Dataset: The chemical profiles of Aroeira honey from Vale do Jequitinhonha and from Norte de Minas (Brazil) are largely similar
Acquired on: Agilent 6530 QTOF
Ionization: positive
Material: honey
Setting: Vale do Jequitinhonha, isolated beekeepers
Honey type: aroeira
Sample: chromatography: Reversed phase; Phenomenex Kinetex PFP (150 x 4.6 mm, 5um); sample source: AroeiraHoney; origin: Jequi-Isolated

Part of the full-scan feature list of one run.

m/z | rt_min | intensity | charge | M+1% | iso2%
227.124 | 7.85 | 3.7e3 | - | - | -
157.078 | 7.87 | 3.1e3 | - | - | -
161.060 | 7.96 | 2.2e4 | 1 | 10 | -
121.063 | 7.96 | 1.0e4 | - | - | -
118.042 | 7.96 | 3.9e3 | - | - | -
240.062 | 7.96 | 3.3e3 | - | - | -
137.060 | 7.97 | 1.6e5 | 1 | 9 | 1
150.092 | 7.97 | 1.6e5 | 1 | 10 | -
179.071 | 7.97 | 9.7e4 | 1 | 11 | 1
133.065 | 7.97 | 4.8e4 | 1 | 13 | -
109.065 | 7.97 | 3.1e4 | 1 | 10 | -
135.080 | 7.97 | 2.5e4 | 1 | 11 | -
196.098 | 7.97 | 1.0e4 | 1 | 16 | -
118.066 | 7.97 | 8.9e3 | - | - | -
105.071 | 7.97 | 8.3e3 | - | - | -
123.081 | 7.97 | 4.1e3 | - | - | -
119.073 | 7.97 | 4.1e3 | - | - | -
501.158 | 7.98 | 4.0e3 | 1 | 28 | -
529.154 | 8.03 | 8.5e3 | 1 | 30 | -
923.014 | 8.03 | 4.2e3 | - | - | -
272.094 | 8.03 | 3.1e3 | - | - | -
367.101 | 8.05 | 3.5e3 | 1 | 17 | -
114.092 | 8.06 | 4.0e3 | - | - | -
132.081 | 8.07 | 3.2e3 | - | - | -
192.103 | 8.08 | 5.5e3 | - | - | -
132.045 | 8.12 | 3.0e3 | 1 | 12 | -
203.052 | 8.15 | 3.8e3 | - | - | -
135.081 | 8.17 | 3.3e3 | - | - | -
245.100 | 8.18 | 5.3e3 | - | - | -
389.178 | 8.23 | 3.9e3 | 1 | 23 | -
349.140 | 8.27 | 2.4e4 | 1 | 25 | -
367.151 | 8.28 | 2.6e4 | 1 | 22 | 5
299.103 | 8.28 | 9.6e3 | 1 | 19 | -
323.161 | 8.31 | 9.0e3 | 1 | 23 | -
131.930 | 8.33 | 4.5e3 | - | - | -
121.051 | 8.35 | 1.1e4 | - | - | -
265.109 | 8.35 | 6.2e3 | 1 | 21 | -
232.134 | 8.38 | 6.5e3 | 1 | 16 | -
305.157 | 8.42 | 3.1e4 | 1 | 14 | 5
227.126 | 8.43 | 7.2e3 | 1 | 11 | -
190.123 | 8.46 | 4.7e3 | - | - | -
371.168 | 8.47 | 4.0e3 | 1 | 20 | -
319.133 | 8.50 | 6.1e3 | 1 | 22 | -
317.114 | 8.50 | 3.6e3 | - | - | -
299.103 | 8.53 | 5.7e3 | 1 | 22 | -
144.081 | 8.59 | 7.3e4 | 1 | 12 | -
345.146 | 8.59 | 3.6e3 | 1 | 27 | -
188.071 | 8.60 | 2.5e5 | 1 | 13 | 1
146.061 | 8.60 | 6.9e4 | 1 | 12 | -
132.081 | 8.60 | 2.7e4 | 1 | 13 | -
159.092 | 8.60 | 2.5e4 | 1 | 16 | -
118.066 | 8.60 | 2.1e4 | 1 | 12 | -
143.073 | 8.60 | 1.4e4 | - | - | -
130.066 | 8.60 | 8.9e3 | - | - | -
190.123 | 8.60 | 5.6e3 | - | - | -
205.098 | 8.60 | 5.5e3 | - | - | -
115.055 | 8.60 | 4.7e3 | - | - | -
249.062 | 8.60 | 3.5e3 | - | - | -
170.060 | 8.60 | 1.4e4 | 1 | 21 | -
142.066 | 8.60 | 6.0e3 | - | - | -
117.059 | 8.60 | 4.1e3 | - | - | -
243.044 | 8.60 | 3.7e3 | - | - | -
160.077 | 8.60 | 3.5e3 | - | - | -
120.081 | 8.61 | 5.2e3 | - | - | -
227.126 | 8.64 | 6.2e3 | - | - | -
317.115 | 8.65 | 4.5e3 | - | - | -
384.156 | 8.66 | 6.3e3 | 1 | 27 | -
331.129 | 8.66 | 6.1e3 | 1 | 27 | -
324.135 | 8.66 | 5.3e3 | 1 | 21 | -
275.148 | 8.71 | 4.9e3 | 1 | 19 | -
259.109 | 8.73 | 3.9e3 | - | - | -
289.119 | 8.74 | 5.1e4 | 1 | 19 | 3
293.100 | 8.77 | 7.3e3 | 1 | 16 | -
155.155 | 8.78 | 3.1e3 | - | - | -
371.168 | 8.80 | 1.5e4 | 1 | 23 | 6
227.126 | 8.83 | 2.2e4 | 1 | 14 | 3
136.077 | 8.86 | 5.7e3 | - | - | -
165.055 | 8.87 | 1.8e4 | 1 | 13 | -
249.008 | 8.87 | 1.0e4 | 1 | 15 | -
227.030 | 8.87 | 5.3e3 | - | - | -
144.996 | 8.87 | 3.8e3 | - | - | -
385.060 | 8.87 | 3.1e3 | - | - | -
137.060 | 8.87 | 3.3e4 | 1 | 10 | -
109.065 | 8.87 | 1.8e4 | 1 | 11 | -
187.037 | 8.87 | 4.8e3 | - | - | -
233.030 | 8.87 | 3.8e3 | - | - | -
188.985 | 8.87 | 3.5e3 | - | - | -
413.267 | 8.87 | 3.2e3 | - | - | -
221.013 | 8.88 | 5.2e3 | - | - | -
289.127 | 8.89 | 1.8e4 | 1 | 18 | -
303.136 | 8.90 | 1.1e4 | 1 | 20 | -
144.081 | 8.91 | 3.8e4 | 1 | 14 | -
132.081 | 8.91 | 1.3e4 | 1 | 11 | -
349.184 | 8.96 | 2.3e4 | 1 | 19 | 4
146.061 | 8.98 | 5.9e5 | 1 | 10 | 1
211.131 | 9.00 | 1.5e4 | 1 | 15 | -
227.127 | 9.02 | 4.1e3 | 1 | 17 | -
130.160 | 9.03 | 4.9e4 | 1 | 11 | -
333.145 | 9.04 | 3.6e3 | - | - | -
303.135 | 9.09 | 8.4e3 | 1 | 17 | -
373.186 | 9.15 | 4.4e3 | - | - | -
244.098 | 9.17 | 5.6e3 | 1 | 29 | -
227.126 | 9.18 | 6.0e3 | 1 | 14 | -
435.236 | 9.19 | 1.0e4 | 1 | 31 | 46
135.118 | 9.19 | 8.5e3 | - | - | -
153.128 | 9.19 | 7.1e3 | 1 | 15 | -
257.125 | 9.19 | 5.1e3 | - | - | -
209.085 | 9.19 | 3.5e3 | - | - | -
247.095 | 9.19 | 3.3e3 | - | - | -
211.131 | 9.20 | 8.5e4 | 1 | 11 | 2
451.214 | 9.20 | 1.6e4 | 1 | 24 | 38
273.102 | 9.20 | 1.5e4 | 1 | 15 | -
461.243 | 9.20 | 6.9e3 | 1 | 39 | -
107.086 | 9.20 | 4.0e3 | - | - | -
263.073 | 9.20 | 3.9e3 | - | - | -
195.157 | 9.20 | 7.3e3 | 1 | 16 | -
225.111 | 9.25 | 1.2e4 | 1 | 13 | -
287.104 | 9.26 | 4.9e3 | - | - | -
144.066 | 9.27 | 3.6e3 | - | - | -
209.116 | 9.30 | 1.2e4 | 1 | 12 | -
144.081 | 9.35 | 6.9e3 | 1 | 15 | -
135.045 | 9.37 | 3.4e4 | 1 | 7 | -
225.014 | 9.37 | 5.0e3 | 1 | 20 | -
218.996 | 9.37 | 4.1e3 | - | - | -
409.184 | 9.38 | 9.7e3 | 1 | 22 | 6
393.210 | 9.41 | 1.7e4 | 1 | 20 | 6
323.111 | 9.44 | 9.9e3 | 1 | 18 | 7
215.126 | 9.44 | 4.9e3 | - | - | -
333.152 | 9.46 | 2.0e4 | 1 | 16 | -
273.095 | 9.46 | 1.1e4 | - | - | -
409.183 | 9.48 | 5.2e3 | - | - | -
334.108 | 9.49 | 3.9e3 | - | - | -
272.093 | 9.50 | 7.6e3 | - | - | -
274.117 | 9.52 | 3.1e3 | - | - | -
135.045 | 9.56 | 9.6e3 | 1 | 16 | -
152.071 | 9.56 | 5.0e3 | - | - | -
109.066 | 9.57 | 4.3e3 | - | - | -
144.045 | 9.58 | 1.9e4 | 1 | 14 | -
190.051 | 9.58 | 1.4e4 | 1 | 14 | -
240.943 | 9.58 | 3.1e3 | - | - | -
144.081 | 9.62 | 2.1e4 | 1 | 15 | -
457.198 | 9.62 | 4.7e3 | - | - | -
146.060 | 9.63 | 4.6e3 | - | - | -
289.163 | 9.64 | 4.1e3 | - | - | -
144.175 | 9.66 | 2.6e4 | 1 | 14 | -
171.092 | 9.67 | 4.1e3 | - | - | -
120.081 | 9.67 | 3.6e3 | - | - | -
309.125 | 9.69 | 2.1e4 | 1 | 19 | -
199.087 | 9.69 | 3.9e3 | - | - | -
169.077 | 9.70 | 4.3e4 | 1 | 14 | -
283.109 | 9.76 | 5.2e3 | - | - | -
371.168 | 9.79 | 4.6e3 | 1 | 36 | -
437.236 | 9.79 | 1.5e4 | 1 | 22 | 5
351.105 | 9.80 | 7.2e3 | 1 | 17 | -
384.156 | 9.82 | 6.5e3 | 1 | 27 | -
457.197 | 9.85 | 6.5e3 | 1 | 28 | -
130.066 | 9.86 | 3.1e3 | - | - | -
339.135 | 9.88 | 2.1e4 | 1 | 24 | 7
377.179 | 9.90 | 1.4e4 | 1 | 17 | 7
174.055 | 9.91 | 6.8e3 | - | - | -
209.118 | 9.91 | 3.8e3 | - | - | -
499.143 | 9.92 | 7.1e3 | 1 | 22 | -
249.110 | 9.92 | 5.8e3 | 1 | 15 | -
295.145 | 9.98 | 2.5e4 | 1 | 20 | 3
307.145 | 9.98 | 4.0e3 | - | - | -
109.102 | 9.99 | 3.5e3 | - | - | -
121.052 | 10.00 | 9.5e3 | - | - | -
309.125 | 10.00 | 3.6e3 | 1 | 24 | -
317.122 | 10.01 | 2.2e4 | 1 | 15 | 4
170.058 | 10.06 | 4.1e3 | - | - | -
397.141 | 10.07 | 4.1e3 | 1 | 30 | -
271.087 | 10.08 | 3.6e3 | - | - | -
339.135 | 10.10 | 4.3e5 | 1 | 20 | 3
361.117 | 10.10 | 1.3e4 | 1 | 23 | -
355.173 | 10.10 | 6.8e3 | 1 | 21 | -
175.087 | 10.10 | 4.4e3 | - | - | -
351.104 | 10.11 | 8.7e3 | 1 | 20 | -
293.130 | 10.11 | 5.7e3 | 1 | 23 | -
194.082 | 10.11 | 3.1e3 | - | - | -
481.263 | 10.13 | 1.3e4 | 1 | 22 | -
120.081 | 10.13 | 9.5e3 | - | - | -
455.182 | 10.17 | 3.2e3 | - | - | -
309.161 | 10.17 | 5.2e3 | 1 | 26 | -
371.168 | 10.20 | 5.3e3 | 1 | 25 | -
337.090 | 10.25 | 5.9e3 | - | - | -
172.040 | 10.28 | 8.2e3 | 1 | 20 | -
207.139 | 10.28 | 5.6e3 | - | - | -
123.081 | 10.28 | 4.7e3 | - | - | -
247.131 | 10.28 | 4.4e3 | - | - | -
421.205 | 10.29 | 1.1e4 | 1 | 25 | 7
226.098 | 10.32 | 1.3e4 | - | - | -
356.111 | 10.32 | 4.5e3 | 1 | 26 | -
288.123 | 10.33 | 3.3e3 | - | - | -
207.139 | 10.41 | 3.9e3 | - | - | -
284.223 | 10.42 | 4.6e3 | - | - | -
525.289 | 10.43 | 9.9e3 | 1 | 29 | -
213.044 | 10.46 | 7.2e3 | - | - | -
361.148 | 10.47 | 1.7e4 | 1 | 19 | -
117.111 | 10.47 | 7.7e3 | 1 | 9 | -
116.107 | 10.49 | 8.9e4 | - | - | -
